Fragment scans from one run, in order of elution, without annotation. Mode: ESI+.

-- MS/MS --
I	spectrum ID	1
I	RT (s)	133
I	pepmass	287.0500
          mz    Rel. Int.
-------------------------
    175.1191            1
    177.0738            3
    187.0828            1
    207.0632            2
    225.0480           34
    227.1072            4
    229.1265            1
    241.2009            3
    243.0334            9
    245.0910            2
    251.1369            8
    259.1135            2
    269.0330          100
    270.0525            4

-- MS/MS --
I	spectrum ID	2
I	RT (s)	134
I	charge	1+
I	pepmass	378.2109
          mz    Rel. Int.
-------------------------
     95.1111           24
     97.0517           48
    101.1103           36
    111.1025           31
    115.0966           48
    123.1543           34
    127.0670           17
    131.1748           13
    137.1241           13
    141.1679           43
    142.1713           14
    157.0516           43
    159.1475           13
    171.1154           10
    181.1234            9
    231.1505           17
    248.0612           57
    301.1386           10
    311.2951           13
    315.3801           11
    316.9719           12
    331.9156           43
    333.0520           67
    343.2815           36
    359.2682           10
    360.2893           99
    361.2291          100
    369.4578           56

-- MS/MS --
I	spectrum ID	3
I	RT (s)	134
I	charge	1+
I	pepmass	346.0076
          mz    Rel. Int.
-------------------------
    112.0991           39
    140.0027            2
    142.0182            2
    143.0022            2
    154.0186            3
    156.9821            2
    158.0134            2
    160.0292            2
    168.0340            6
    172.0288            3
    183.9924            4
    186.0081            8
    186.0445           13
    196.0399            2
    198.0078            2
    199.0160           11
    200.9712            2
    212.0237           16
    214.0384           12
    217.0264            5
    229.9977            9
    230.0341            4
    232.0615            2
    243.0056           23
    258.0289          100
    284.0201            3
    285.9978            1
    302.0179           49

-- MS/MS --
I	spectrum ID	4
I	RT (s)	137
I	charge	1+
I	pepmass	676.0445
          mz    Rel. Int.
-------------------------
    269.1174            3
    297.0968            9
    329.0898            7
    363.0501            5
    376.1667            4
    456.1002           13
    482.1819            6
    500.1470            6
    544.1398           13
    545.3346            4
    546.3365            3
    570.1279            9
    575.1860            7
    576.1542           28
    587.4890            4
    588.1307           25
    603.1887            5
    613.9738           14
    616.3525            4
    632.0833          100
    634.1902            5
    641.3757            5
    643.3184           18
    644.2552           75
    645.2329            9
    657.3087           14
    658.2597           32
    659.3923           11

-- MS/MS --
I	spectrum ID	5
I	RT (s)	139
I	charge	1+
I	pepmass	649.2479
          mz    Rel. Int.
-------------------------
    231.1115           24
    255.1010            4
    287.1449            4
    299.1583          100
    301.0815           28
    319.1342           16
    331.1489           35
    343.1825            3
    349.1458            9
    359.2478            3
    399.2300            3
    427.1459           12
    428.2100            7
    429.1867           11
    445.1883           20
    471.2448            3
    513.2703           10
    519.3328            3
    531.2412           75
    532.2283           10
    549.2672           61
    589.3497            5
    605.4141            9
    613.2911           10
    614.3350            3
    617.3033           12
    631.2623          100
    632.3209           12

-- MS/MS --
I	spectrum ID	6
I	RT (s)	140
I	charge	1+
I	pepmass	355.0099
          mz    Rel. Int.
-------------------------
    137.1450            5
    175.1911            4
    179.1651            8
    193.1399            5
    195.0690            6
    211.0116            7
    223.1730            6
    225.2746            5
    239.1366            5
    247.1028            7
    251.2134            6
    253.2008            5
    255.1143            8
    265.1017            5
    267.1844           15
    281.2075            7
    291.2993            4
    292.9815           27
    295.1458           49
    297.1574            7
    309.0385           69
    311.0605           16
    313.1777            5
    319.2718           19
    323.1564           68
    327.1504            4
    337.1692          100
    338.1039            9

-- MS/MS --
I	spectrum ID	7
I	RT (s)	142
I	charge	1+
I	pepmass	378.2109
          mz    Rel. Int.
-------------------------
     91.1197            8
     97.1365           40
     99.0751           48
    101.0980           31
    109.1424            9
    111.1455           33
    113.0265           25
    115.0133           40
    121.0941            9
    123.0877           35
    131.1114            9
    141.0842           34
    142.1325            9
    155.1960           10
    157.1302           41
    171.1237           10
    191.1458            8
    227.2549            8
    231.0360           12
    248.1894           19
    318.2974            8
    332.1771           10
    333.0834            9
    342.3380            9
    343.3018           21
    360.2098           77
    361.1500          100
    363.2040           10

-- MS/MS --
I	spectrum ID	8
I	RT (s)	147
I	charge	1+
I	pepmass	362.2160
          mz    Rel. Int.
-------------------------
     95.0972            9
     97.0783           16
     99.0611           22
    101.0562           10
    109.1299            5
    111.1414            7
    113.0904           16
    115.0117           13
    123.0580            8
    137.1738            5
    141.1397            3
    157.1435           10
    199.2450            4
    215.1562            6
    221.2094            4
    232.2690            6
    265.3250            3
    271.1443            4
    285.1629            4
    287.2279            5
    298.1878            5
    317.3134            4
    327.2804            8
    330.2763           17
    343.2040            7
    344.3285           34
    345.2040          100
    362.2193           70

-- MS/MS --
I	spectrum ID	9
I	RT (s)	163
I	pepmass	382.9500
          mz    Rel. Int.
-------------------------
    137.0356            4
    138.9783            5
    153.0303            3
    179.0181            2
    180.1797            2
    181.1977            2
    195.1271            3
    197.0802            2
    212.1086            2
    218.9649           29
    224.9488            2
    237.1121            2
    239.1638            2
    251.1648            4
    253.0623           29
    267.1753            3
    269.0585            5
    281.1719            4
    284.9607           36
    295.1244            7
    300.9445          100
    309.1058            8
    311.2053            4
    323.2513            4
    325.1725            4
    337.1384            1
    351.3079            3
    365.3473            8

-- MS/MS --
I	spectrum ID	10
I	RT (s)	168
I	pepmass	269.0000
          mz    Rel. Int.
-------------------------
    104.9918          100
    123.0415            1
    181.0828            2
    186.9114            4
    186.9949           29

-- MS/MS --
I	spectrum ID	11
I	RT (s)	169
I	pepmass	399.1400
          mz    Rel. Int.
-------------------------
    137.0273           14
    139.0638           18
    153.0697           18
    180.1434           33
    194.0321           11
    195.1373           14
    199.1403            8
    209.0856            8
    211.0309            7
    212.0487            8
    225.1299            7
    234.9742           12
    253.0892           14
    255.1906           11
    267.0941           22
    269.0712          100
    283.1679            9
    285.0655            9
    299.1461           40
    300.9407           45
    311.1253           56
    316.9396           57
    325.0599           24
    339.0861           10
    341.0866           12
    353.2355            7
    367.0442           12
    381.3079           26

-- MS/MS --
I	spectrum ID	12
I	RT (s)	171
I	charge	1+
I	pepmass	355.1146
          mz    Rel. Int.
-------------------------
    123.0412            5
    137.0360           14
    139.0155            8
    180.0540           17
    181.0818            3
    183.0608            3
    191.0073           10
    191.0282            9
    196.8777            4
    197.0780            7
    209.0567            8
    209.0779           13
    223.0719            4
    223.0940            6
    225.0518           36
    239.0686            6
    241.0653            4
    247.0915           17
    250.9994            3
    265.0142            5
    267.0624            9
    267.1008           16
    273.0655            4
    281.0778            6
    283.0959            4
    294.9896           24
    309.0046           22
    355.1144          100

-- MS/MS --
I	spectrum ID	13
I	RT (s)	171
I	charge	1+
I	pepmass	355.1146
          mz    Rel. Int.
-------------------------
    138.9777           21
    153.0300           15
    181.0651           13
    191.2061            5
    195.0632            5
    197.1122           12
    199.1175            7
    209.0587           24
    211.0794            5
    223.0938           16
    225.0128          100
    239.0468           10
    241.0519           16
    251.1065            7
    253.1614            5
    255.0975            7
    267.0395           66
    273.0338           17
    281.0562           39
    283.0290           19
    295.0967           33
    297.1171           14
    309.2141           11
    319.3118            6
    323.2273            8
    325.1934            6
    337.1581           37
    338.1091           16

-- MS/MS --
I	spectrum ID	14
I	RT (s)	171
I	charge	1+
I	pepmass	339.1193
          mz    Rel. Int.
-------------------------
    123.0410            3
    123.0797            1
    137.0358            2
    137.0572            1
    139.0153            2
    165.0519            1
    175.0338            2
    180.0540            2
    181.0250            1
    181.0835            1
    193.0837            2
    207.0415            1
    209.0567            4
    209.0778            5
    223.0957            1
    225.0517           12
    251.0702            2
    251.1234            3
    256.9630            2
    257.1118            1
    278.8705            2
    279.1189            5
    281.0977            1
    296.8800            1
    320.8073            1
    321.1646            1
    322.1141            1
    339.1176          100

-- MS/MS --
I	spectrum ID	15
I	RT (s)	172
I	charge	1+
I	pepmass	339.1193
          mz    Rel. Int.
-------------------------
    123.0979           13
    137.1244            7
    139.0849           17
    153.1572            8
    169.1408            5
    179.1288            6
    181.0711           13
    193.0614            8
    195.1857            5
    207.0685            9
    208.1043            6
    209.0735           74
    223.1845            9
    225.0955          100
    235.1415            8
    237.1317            8
    239.1931           17
    251.1982           48
    257.1754            9
    265.2583           29
    267.2142           22
    279.1002           60
    281.1070           17
    293.2958           16
    295.2267            7
    303.2303           12
    307.3252            8
    321.2291           69

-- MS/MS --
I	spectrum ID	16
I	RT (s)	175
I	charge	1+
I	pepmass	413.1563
          mz    Rel. Int.
-------------------------
    139.0241            7
    153.0963           11
    181.0552            9
    197.0757            8
    209.0597           15
    223.0470           35
    225.0116           31
    227.0627            8
    239.1638            9
    253.0135           22
    255.0668           12
    267.1461           13
    269.1282            8
    281.0801           14
    283.0771          100
    295.2514            8
    297.0450           10
    299.1746           13
    313.1037           16
    325.0993           48
    339.1170           48
    341.1626           11
    353.1165           21
    355.1466            8
    367.2026           12
    381.1537           10
    395.2285           63
    396.1551            8

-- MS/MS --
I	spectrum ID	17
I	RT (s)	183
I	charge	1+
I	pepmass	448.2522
          mz    Rel. Int.
-------------------------
     99.0647           13
    109.1400            9
    111.0621            9
    113.1384           11
    115.0635           19
    123.1015           16
    125.1590            9
    139.1077            8
    141.1366            9
    153.1536            6
    157.0121           16
    165.1604            6
    169.0563           24
    187.2361            7
    204.2065            8
    229.1907            6
    301.1806            5
    318.2041           30
    371.2151           15
    381.1982            7
    385.1990            8
    388.2210            6
    397.3430            6
    412.6958            8
    413.3371           28
    429.3206            7
    430.4180           38
    431.2590          100

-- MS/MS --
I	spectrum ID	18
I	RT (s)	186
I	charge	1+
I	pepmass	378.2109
          mz    Rel. Int.
-------------------------
     95.0522            8
     99.0592           40
    101.0618           17
    107.0781            6
    111.0814           21
    113.0851           27
    115.0366           34
    123.1392           19
    127.1617            6
    137.1414            8
    139.1489            9
    141.1137           18
    142.1721           10
    155.1581            6
    157.0879           36
    171.1551            9
    231.2062            8
    248.1991           24
    289.2907            5
    290.2396            8
    311.2382            7
    318.1700            8
    341.9595            9
    343.1918           18
    360.1964           59
    361.1953           68
    369.7509            6
    378.2136          100

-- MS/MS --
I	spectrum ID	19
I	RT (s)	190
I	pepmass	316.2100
          mz    Rel. Int.
-------------------------
     85.0540            2
    102.1052            2
    111.1310            1
    123.0808            2
    159.0461            3
    176.1149           14
    181.0994            1
    216.1197          100
    239.1073            5
    253.1281            1
    255.2039            2
    256.2590            5
    257.1710            8
    258.1663            1
    260.0853            7
    270.3153            2
    271.2288            1
    272.2385            1
    275.1063            1
    281.1808            5
    298.1871           10
    299.1543           38

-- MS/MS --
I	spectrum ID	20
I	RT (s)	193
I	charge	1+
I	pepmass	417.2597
          mz    Rel. Int.
-------------------------
     97.0883            6
     99.0571           10
    109.0956            4
    111.0829            5
    113.0909            6
    115.0579            3
    123.0364           10
    125.1457            3
    139.1055            5
    141.1187            3
    155.0884            4
    157.0677            9
    167.1352            3
    169.0610            5
    171.1842            4
    213.1577            4
    288.1335            6
    330.2560            4
    341.1395           17
    355.2676            5
    358.1424            8
    367.1703            4
    372.2740            3
    373.2765            5
    382.3347            5
    383.2093           29
    400.3016           15
    401.1902          100

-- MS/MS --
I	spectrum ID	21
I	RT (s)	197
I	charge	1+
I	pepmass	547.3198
          mz    Rel. Int.
-------------------------
    285.1339            7
    327.2205            7
    341.2626            6
    357.2191            8
    359.2343            7
    361.2001            7
    375.2142            7
    401.2694            8
    405.4054            8
    415.1755            7
    417.2280           36
    443.3127            7
    449.2009           12
    459.3223           15
    470.4012            7
    473.3512           10
    486.7564           10
    487.4276           19
    489.2406           21
    501.6047            8
    503.3443           14
    511.3315            9
    512.3686           29
    515.4303            7
    528.4810           26
    529.2878          100
    530.3299           90
    538.7675            9

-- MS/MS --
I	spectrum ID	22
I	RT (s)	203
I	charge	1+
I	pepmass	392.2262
          mz    Rel. Int.
-------------------------
     99.0462           24
    101.1005            8
    111.1174           13
    113.1093           19
    115.0792           18
    123.0483           11
    125.1316            7
    127.0404           11
    139.1620            5
    141.0934            7
    149.0927           11
    153.1894            8
    157.0694           25
    167.0744            6
    169.1841            7
    262.1726            8
    325.2218            6
    329.2134           14
    332.1704           15
    333.2514            5
    337.1554            6
    341.2140           12
    355.3213            5
    356.3465            9
    357.2687           36
    373.3959           12
    374.2494           58
    375.1854          100

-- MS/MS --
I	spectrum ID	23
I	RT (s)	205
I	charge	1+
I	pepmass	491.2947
          mz    Rel. Int.
-------------------------
    109.1464            8
    111.0341           16
    113.1229           16
    115.1011            9
    123.0344           23
    125.0952           12
    127.0871            8
    130.9960           12
    139.0251            8
    141.1092            8
    157.1203           17
    181.1725            8
    248.1714           12
    285.1971           12
    301.1384            7
    319.2138            7
    362.1912           48
    417.2142            7
    425.3521            9
    432.3167           30
    434.4398           10
    439.1215           11
    441.2664            7
    456.3438           16
    457.2540           43
    473.4229           13
    474.3726          100
    475.2188           91

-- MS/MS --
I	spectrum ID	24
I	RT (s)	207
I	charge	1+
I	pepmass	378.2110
          mz    Rel. Int.
-------------------------
     95.1215           14
     97.0557           48
     98.9975           71
    101.0393           28
    111.1239           24
    113.1183           42
    115.1023           70
    123.1117           26
    137.1372           11
    138.0993            9
    139.0866           14
    141.0666           25
    142.1099           12
    151.1626           13
    154.8461            9
    157.0714           60
    159.1815            9
    181.1548           10
    231.0487           19
    248.0910           40
    290.1578           11
    311.1334            9
    332.2591           10
    333.2165           11
    343.1134           49
    360.1904          100
    361.1542           80
    363.2411           17

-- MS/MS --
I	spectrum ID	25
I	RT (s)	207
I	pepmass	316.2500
          mz    Rel. Int.
-------------------------
     85.0303            9
    144.1579            1
    155.1303            4
    213.2462            2
    239.1246            2
    257.1544           56
    270.1908            1
    271.1223            1
    281.0905            2
    298.2578            4
    299.1316           16
    316.2521          100

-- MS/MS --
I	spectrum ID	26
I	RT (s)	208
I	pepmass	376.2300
          mz    Rel. Int.
-------------------------
     97.0590           12
     99.0310           38
    109.0270            6
    113.0339           12
    115.1449            6
    123.1469            8
    125.0348            4
    139.1756            3
    141.0814            6
    157.0207           53
    167.1296            3
    169.0464            6
    171.1596            4
    183.1215            3
    185.1520            3
    229.1102            3
    246.1509            3
    299.2027            7
    301.1530            4
    313.2738            4
    316.2092            5
    317.1181            3
    323.1907            3
    325.1411            5
    331.2638            4
    341.0573           43
    358.2794           21
    359.1604          100

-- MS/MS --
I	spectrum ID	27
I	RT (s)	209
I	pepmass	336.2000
          mz    Rel. Int.
-------------------------
     99.0383            4
    101.0927            4
    111.1013            2
    113.0677            2
    115.0703            4
    123.0964            3
    131.1219            3
    137.1331            2
    153.1130            1
    164.1332            2
    171.1801            1
    178.0698            1
    185.2010            1
    206.1621            1
    215.1132            2
    222.1532            7
    248.0589            4
    249.0867            2
    276.2514            3
    278.1761            3
    290.1782            1
    294.0719            2
    300.3135            2
    301.1256            3
    308.3075            2
    318.1835           39
    319.1146           16
    336.1953          100

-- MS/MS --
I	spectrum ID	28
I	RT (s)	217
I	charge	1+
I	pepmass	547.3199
          mz    Rel. Int.
-------------------------
    169.0281            7
    243.2157            8
    269.0280            8
    285.1514            7
    321.1980            8
    357.0261           11
    374.2331            7
    405.2054            8
    417.2527           48
    433.3009           12
    447.3250            7
    449.1483           12
    459.2427           13
    471.2427            9
    473.2347            8
    485.3549            7
    486.7059            7
    487.3331           26
    489.3363           29
    501.3168            8
    503.2714           15
    511.2887            8
    512.3073           23
    515.4026            7
    528.5178           26
    529.3156          100
    530.3199           83
    538.4394           17

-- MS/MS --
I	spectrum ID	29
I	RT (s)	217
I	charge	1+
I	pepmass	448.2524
          mz    Rel. Int.
-------------------------
     97.0994           14
     99.0451           14
    109.0940           12
    113.1422           12
    115.0574           14
    123.0778           13
    125.1227            9
    127.1151            7
    137.1745            8
    155.1764            5
    157.0324           16
    169.0703           33
    181.1786            5
    183.1234            6
    187.1777            6
    204.1581            9
    229.2090            6
    297.1829            5
    301.2630            6
    318.2179           36
    371.2086           16
    381.3330            8
    397.2171            6
    412.4406            5
    413.2312           32
    429.4103           12
    430.3967           37
    431.2730          100

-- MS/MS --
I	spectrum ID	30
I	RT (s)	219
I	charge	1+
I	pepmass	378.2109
          mz    Rel. Int.
-------------------------
     97.9824           19
     99.0750           61
    101.0565           32
    109.1379           21
    113.1300           42
    123.0421           41
    125.0728           18
    132.1284            8
    141.1429           30
    142.1751           34
    149.1220            8
    155.1705           15
    157.0486           52
    159.1400           11
    213.2608            9
    231.2556           13
    248.1255           40
    276.2026            9
    280.2142           15
    285.2415            8
    318.1026           26
    320.1170            9
    331.2236           11
    342.2762            8
    343.2208           29
    350.3437           22
    360.2723           74
    361.2875          100

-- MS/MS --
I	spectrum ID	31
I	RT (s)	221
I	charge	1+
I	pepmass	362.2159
          mz    Rel. Int.
-------------------------
     98.9898           13
    101.1310            9
    109.1423            3
    111.0878            8
    113.0499           20
    115.0809           14
    121.1332            3
    127.1074            4
    137.1272            4
    139.0282            3
    141.1851            8
    157.0519           17
    171.1791            3
    181.1136            5
    215.1833            6
    232.2021            7
    243.2612            3
    271.2129            3
    285.0460            3
    287.2128            3
    295.1585            3
    302.1068            7
    316.2943            4
    320.1799            3
    327.1355           13
    344.2878           30
    345.2564          100
    362.2110           66

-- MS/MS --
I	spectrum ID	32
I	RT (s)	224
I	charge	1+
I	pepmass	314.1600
          mz    Rel. Int.
-------------------------
    169.0628            6
    184.1584            2
    208.2461            2
    225.1089           51
    226.2542            5
    232.2136            2
    237.0088            4
    238.0379            2
    240.3004            2
    251.1088            2
    253.1749            1
    254.3157            5
    255.1490            3
    256.2056            1
    257.3049            1
    267.2072            1
    268.3220            6
    269.2322            6
    270.2349            2
    272.2074            2
    273.2066            3
    278.3077            2
    279.2271            5
    287.1869            1
    296.2890           45
    297.1602          100
    298.0199            1
    305.8792            1

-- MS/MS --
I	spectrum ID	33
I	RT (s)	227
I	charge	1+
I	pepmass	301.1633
          mz    Rel. Int.
-------------------------
    109.1062            4
    113.0531            4
    123.0374            4
    127.1459            4
    163.1603            4
    165.0905            5
    169.1572            5
    187.1936            4
    191.2299            3
    195.1392            4
    199.2231            4
    201.2006           10
    203.0968            4
    205.2314            4
    213.1340            7
    223.1856            4
    240.2083           20
    241.1866           11
    242.9283            7
    255.2073           12
    257.1700            5
    259.1486            7
    260.0336            4
    265.1705           10
    273.2671            7
    283.1426           56
    284.1130           27
    301.1595          100

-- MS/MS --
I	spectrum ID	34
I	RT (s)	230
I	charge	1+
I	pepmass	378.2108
          mz    Rel. Int.
-------------------------
     83.1195            9
     85.1139           13
     97.0364           44
     99.0840           66
    101.0520           27
    109.0953           16
    111.1380           29
    113.0233           31
    115.0218           59
    117.1110            9
    123.0949           29
    125.0733            9
    137.1286           12
    139.1048           16
    141.0975           33
    142.0841           10
    155.0786           16
    157.1197           46
    171.0861           14
    231.1596           18
    248.1812           50
    301.2368           15
    318.2110           12
    332.3200           11
    343.1942           27
    350.2013           26
    360.2143          100
    361.1238           95

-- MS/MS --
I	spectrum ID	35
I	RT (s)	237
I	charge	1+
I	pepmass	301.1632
          mz    Rel. Int.
-------------------------
    111.1369            3
    113.0640            3
    123.1574            4
    137.1531            4
    159.1521            3
    169.0035            4
    173.1953            3
    177.1505            3
    181.0790            3
    187.1382            4
    201.0925            6
    203.1591            3
    209.1825            4
    213.1426           12
    217.1867            4
    229.2656            5
    231.2712            4
    239.0373            4
    241.2216           19
    243.2380            9
    245.2807            7
    255.1854           23
    257.2473            6
    259.1813           10
    265.3343           12
    273.2191           10
    283.2447          100
    284.2324           30

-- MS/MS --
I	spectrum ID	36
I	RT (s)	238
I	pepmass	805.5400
          mz    Rel. Int.
-------------------------
    350.2527           17
    406.2604            3
    456.2972           19
    482.3125           43
    630.4401            4
    656.4557            2
    755.5024            1
    787.5308            1
    805.5424          100

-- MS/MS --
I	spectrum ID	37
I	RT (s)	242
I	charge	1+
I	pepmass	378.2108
          mz    Rel. Int.
-------------------------
     95.0238           10
     97.0554           36
     99.0144           55
    101.0248           15
    111.1361           23
    113.0522           25
    115.0622           32
    123.1449           29
    125.0930           14
    131.1129            7
    137.0883           13
    141.1364           23
    142.1189            9
    157.0273           42
    159.1870            8
    169.1297           10
    171.0543           10
    175.0659            6
    209.0407            6
    248.2377           32
    304.2957            8
    320.0627            8
    342.3943            8
    343.1326           11
    350.3131           18
    360.2169           60
    361.2582           59
    378.2133          100

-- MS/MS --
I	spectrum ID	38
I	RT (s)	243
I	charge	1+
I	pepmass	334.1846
          mz    Rel. Int.
-------------------------
     97.1060           33
     99.1020           15
    101.1367           34
    109.0974           15
    110.9886           13
    113.0419           23
    115.0433           32
    123.0715           10
    127.0846            6
    131.0774            5
    149.0807           19
    155.1958           10
    157.0695           17
    167.0874           13
    169.0682           23
    171.1088           25
    186.8928            8
    204.0272            9
    215.0570            5
    243.2072            7
    257.2151            6
    271.3282           35
    274.2154            9
    298.2677            8
    299.0974           17
    306.2313            8
    316.1811           63
    317.2382          100

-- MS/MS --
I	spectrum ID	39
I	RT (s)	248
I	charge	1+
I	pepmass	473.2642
          mz    Rel. Int.
-------------------------
    123.0557            7
    137.1734            5
    195.1427            6
    197.1665            8
    225.1092            5
    230.2814           10
    255.1818            6
    267.1635            6
    269.0677           13
    285.1705            5
    329.3180            6
    341.2120            8
    343.2016           15
    357.3328            5
    375.0570            9
    385.2612           11
    399.2482            8
    413.2292           18
    415.3262           15
    417.1378           10
    427.3170           10
    429.1985            6
    437.3377           19
    438.3212           11
    454.4662           10
    455.3058          100
    456.2870           53
    464.1049            8

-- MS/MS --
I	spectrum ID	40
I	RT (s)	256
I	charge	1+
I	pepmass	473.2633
          mz    Rel. Int.
-------------------------
    123.0461            9
    253.1838            6
    255.1347           10
    267.2724            7
    269.1406           12
    283.2046            6
    285.1727            9
    297.3591            7
    324.9685            6
    341.1814           12
    343.2036           19
    353.3299            8
    375.1404            6
    385.2109           12
    397.3989            7
    399.2436           10
    413.1872           29
    415.2031           19
    417.3596           10
    427.3506           12
    428.3611            6
    429.4205            6
    437.4029           15
    438.2726           13
    454.3739           13
    455.2928          100
    456.2545           56
    464.1729           10

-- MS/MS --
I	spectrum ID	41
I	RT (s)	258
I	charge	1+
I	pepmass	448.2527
          mz    Rel. Int.
-------------------------
     95.1044            4
     97.0869            8
     99.0420           10
    109.0419            8
    113.1181            7
    115.0766           12
    123.1091            8
    125.1309            6
    139.1317            4
    141.1471            7
    142.9343            4
    155.0679            4
    157.0770            9
    169.1209           19
    187.1417            5
    204.0873            4
    301.2206            3
    318.2341           17
    371.3047            5
    381.3616            4
    388.2855            5
    391.1591           20
    392.1298          100
    412.4372            5
    413.3074           18
    429.4072            9
    430.3725           25
    431.2454           56

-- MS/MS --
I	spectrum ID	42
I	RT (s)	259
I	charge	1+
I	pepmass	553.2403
          mz    Rel. Int.
-------------------------
    209.1298            6
    237.0238            7
    279.1464            6
    281.2174            5
    293.1234            7
    295.1840            6
    307.1951            6
    309.1457           12
    323.1254            7
    349.2530            6
    353.1857            5
    365.2741            9
    367.2677            8
    379.2110            6
    381.1787            8
    407.2215            6
    423.2394           20
    439.2913            6
    463.2342            7
    465.2384           12
    479.3754            6
    493.2578           26
    495.2054          100
    507.4830            7
    509.2602            7
    534.4722           12
    535.3000           42
    536.3047            6

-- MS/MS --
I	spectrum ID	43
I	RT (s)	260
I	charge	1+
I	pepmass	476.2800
          mz    Rel. Int.
-------------------------
     99.0350            4
    111.0444            3
    113.1199            8
    123.0372           11
    139.0453            3
    141.1464            3
    157.0096           11
    169.1320            5
    171.1526            3
    181.1755            4
    215.0202            5
    255.1337            3
    271.1624            3
    303.2479            3
    329.2066            4
    346.2057           11
    397.1839            3
    399.1639           10
    401.2505            5
    416.2450            5
    419.3420            3
    425.3174            3
    431.2340            4
    440.5216            4
    441.2338           16
    457.3694            6
    458.4074           22
    459.2667          100

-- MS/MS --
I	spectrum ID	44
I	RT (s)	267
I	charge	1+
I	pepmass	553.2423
          mz    Rel. Int.
-------------------------
    195.1301            1
    237.1926            2
    249.0577            2
    251.1922            3
    267.2297            2
    293.2120            2
    295.0791            2
    307.2506            2
    309.1299            4
    339.1497            2
    353.2880            2
    365.2419            2
    379.2320            2
    423.2188            7
    435.2275            2
    437.3108            2
    465.3704            3
    479.2973            2
    481.2881            3
    493.3371            5
    494.3686            3
    495.2038          100
    496.2211            2
    507.4571            2
    517.1769            2
    534.3962            2
    535.4093           15
    536.4265            2

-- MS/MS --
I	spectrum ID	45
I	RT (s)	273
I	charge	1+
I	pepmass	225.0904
          mz    Rel. Int.
-------------------------
    109.1400            3
    111.1386            6
    115.1102            2
    117.1166            1
    127.1236            2
    129.0251            1
    133.1681            2
    137.1216            5
    139.1769            3
    141.1784            3
    143.0300            2
    147.1455            2
    149.1947            7
    151.1617            9
    153.1587            2
    161.2038            2
    165.1748           37
    166.0163            2
    167.2143            8
    169.0518            2
    175.1064            1
    179.1999           28
    181.1029            4
    183.1976           13
    189.2040           13
    197.1329          100
    197.8690            1
    207.1462           91

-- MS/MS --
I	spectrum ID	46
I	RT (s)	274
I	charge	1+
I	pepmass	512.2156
          mz    Rel. Int.
-------------------------
    265.2628            1
    267.1365            2
    268.1973            1
    311.2518            1
    367.2146            2
    381.2522            2
    382.2724            3
    412.1234            1
    423.2853            2
    424.3339            2
    435.3185            3
    436.3740            1
    438.4765            2
    449.1054            2
    451.3461            2
    452.2927            3
    453.3503            2
    454.2674            5
    466.6535            2
    467.3484            3
    469.3922            2
    476.3662            2
    477.3804            5
    493.3957            5
    494.3595           15
    495.2792          100
    503.2540            8
    504.0296            5

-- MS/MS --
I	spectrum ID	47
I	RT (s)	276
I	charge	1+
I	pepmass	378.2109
          mz    Rel. Int.
-------------------------
     97.0695           57
     99.0996           92
    101.0589           25
    111.0817           45
    113.1142           63
    115.1339           65
    119.1528            8
    123.1479           30
    125.1444           11
    127.1110            8
    131.0990            9
    137.1220           14
    141.1507           42
    153.0757            9
    155.1512           15
    157.1335           44
    159.0698            9
    171.1636           10
    191.1806            9
    231.1438            9
    248.1688           46
    318.0570           28
    319.2850           17
    332.2612            9
    343.2695           35
    350.2793           22
    360.2512           84
    361.2173          100

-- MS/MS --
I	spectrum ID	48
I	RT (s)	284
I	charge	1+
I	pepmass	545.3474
          mz    Rel. Int.
-------------------------
    123.1482            6
    184.1315           13
    211.2078            6
    255.0864            7
    269.1171            7
    301.0550            6
    327.0970            6
    341.0930            9
    343.3214            6
    355.2479            8
    365.2194            6
    413.2246            7
    415.2455           15
    417.1887            7
    447.1645            6
    451.2690            6
    457.2390           10
    485.3167           18
    487.2696           14
    499.3451            8
    500.3311            7
    501.3151           13
    509.3566           10
    510.3101           24
    526.3399           28
    527.3982          100
    528.3460           52
    536.9654            6

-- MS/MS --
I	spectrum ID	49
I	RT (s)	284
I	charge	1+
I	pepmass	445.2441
          mz    Rel. Int.
-------------------------
     95.0858           33
     97.0639           33
    114.9873           25
    121.1023           38
    123.0404           57
    123.0800           38
    145.1259           29
    165.0901           37
    181.0823           48
    183.0621           44
    195.0993           59
    197.0776           57
    294.7849           30
    313.1584           61
    341.0234           54
    342.0390           32
    383.2143           27
    385.3109           52
    399.2598           34
    399.3325           67
    409.3083           77
    427.3218          100

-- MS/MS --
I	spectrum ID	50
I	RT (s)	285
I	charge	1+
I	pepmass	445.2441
          mz    Rel. Int.
-------------------------
    211.1185            4
    237.1903            4
    253.2085            6
    255.1658            8
    297.2243            7
    313.2167           13
    315.2014            7
    325.2582            6
    327.2692            5
    329.1698            8
    331.0216            5
    333.1448            4
    341.1970            5
    343.3232            4
    347.2653            6
    357.2914            8
    371.2299            8
    385.0978           23
    387.2704            9
    391.1639            6
    399.4057           12
    401.2874            6
    409.3721           18
    410.1898            8
    427.2917          100
    428.2632           65
    429.1224           45
    436.8265           25

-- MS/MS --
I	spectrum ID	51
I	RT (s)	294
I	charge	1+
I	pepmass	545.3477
          mz    Rel. Int.
-------------------------
    225.0827            8
    268.9855            8
    273.1818            8
    283.1306            8
    345.2430            8
    355.0169           11
    359.2422            9
    363.1037            9
    371.3473           10
    373.1997            8
    413.1767            8
    415.2766           20
    425.2505           11
    447.0648           10
    457.2154           14
    468.7967           12
    483.5199           10
    485.1406           22
    487.2533           21
    499.5024            8
    501.3214            9
    509.2944            8
    510.3307           29
    520.5592           24
    526.6129           16
    527.3022          100
    528.2659           76
    537.0363           13

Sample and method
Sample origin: Homo sapiens
Mass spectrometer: LTQ Velos ETD
Study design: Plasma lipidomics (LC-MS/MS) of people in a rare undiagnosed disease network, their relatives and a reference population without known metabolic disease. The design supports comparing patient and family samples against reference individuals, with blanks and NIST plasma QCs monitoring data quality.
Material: blood plasma
Clinical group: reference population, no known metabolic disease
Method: LC-MS/MS lipidomics positive mode
Data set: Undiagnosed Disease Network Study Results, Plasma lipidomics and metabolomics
